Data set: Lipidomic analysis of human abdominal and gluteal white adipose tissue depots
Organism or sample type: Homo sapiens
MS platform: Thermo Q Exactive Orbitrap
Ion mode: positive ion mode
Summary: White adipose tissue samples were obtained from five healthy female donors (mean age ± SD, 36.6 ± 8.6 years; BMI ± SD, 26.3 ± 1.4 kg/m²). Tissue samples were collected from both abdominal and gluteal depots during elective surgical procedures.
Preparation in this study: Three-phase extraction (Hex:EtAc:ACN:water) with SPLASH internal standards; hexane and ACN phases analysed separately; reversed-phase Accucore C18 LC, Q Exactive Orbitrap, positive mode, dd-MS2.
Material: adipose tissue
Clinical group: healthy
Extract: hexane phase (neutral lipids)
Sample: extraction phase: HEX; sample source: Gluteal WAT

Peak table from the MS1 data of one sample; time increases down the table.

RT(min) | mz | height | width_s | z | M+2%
27.78 | 286.9590 | 3.7e5 | 394 | - | -
27.78 | 268.1996 | 1.4e5 | 487 | - | -
27.83 | 619.3537 | 9.2e4 | 64 | - | -
27.83 | 341.2331 | 8.7e4 | 83 | - | -
27.87 | 259.1911 | 1.7e5 | 500 | - | -
27.87 | 437.3470 | 9.7e4 | 101 | - | -
27.92 | 447.2796 | 3.6e5 | 645 | - | -
27.92 | 413.2568 | 1.1e5 | 27 | - | -
28.00 | 335.2573 | 8.1e4 | 21 | - | -
28.05 | 272.2591 | 7.0e5 | 593 | - | -
28.05 | 427.8477 | 1.7e5 | 460 | - | -
28.05 | 287.2225 | 1.3e5 | 436 | - | -
28.05 | 392.7965 | 8.0e4 | 40 | - | -
28.09 | 376.2705 | 1.6e5 | 505 | - | -
28.09 | 288.9561 | 1.3e5 | 351 | - | -
28.09 | 518.3709 | 7.9e4 | 21 | - | -
28.09 | 264.8533 | 7.5e4 | 19 | - | -
28.14 | 790.6945 | 8.6e4 | 37 | - | -
28.18 | 252.9979 | 2.5e5 | 503 | - | -
28.18 | 557.4467 | 8.9e4 | 93 | - | -
28.18 | 475.4160 | 7.4e4 | 16 | - | -
28.23 | 400.8286 | 2.1e5 | 378 | - | -
28.23 | 550.4929 | 1.1e5 | 370 | - | -
28.23 | 337.2168 | 8.7e4 | 48 | - | -
28.23 | 846.4872 | 7.2e4 | 16 | - | -
28.31 | 460.3646 | 1.8e5 | 556 | - | -
28.31 | 513.4206 | 1.2e5 | 403 | - | -
28.31 | 261.2221 | 9.2e4 | 40 | - | -
28.36 | 380.3381 | 2.3e5 | 572 | - | -
28.36 | 536.8041 | 1.5e5 | 375 | - | -
28.36 | 314.2780 | 1.3e5 | 468 | - | -
28.36 | 642.5337 | 1.0e5 | 336 | - | -
28.36 | 479.2631 | 8.2e4 | 19 | - | -
28.40 | 251.1860 | 9.4e5 | 640 | - | -
28.40 | 422.3275 | 2.0e5 | 341 | - | -
28.40 | 536.1673 | 1.8e5 | 463 | - | -
28.40 | 468.8164 | 1.8e5 | 408 | - | -
28.40 | 470.8133 | 1.7e5 | 370 | - | -
28.40 | 253.1806 | 1.6e5 | 468 | - | -
28.40 | 270.2799 | 1.6e5 | 400 | - | -
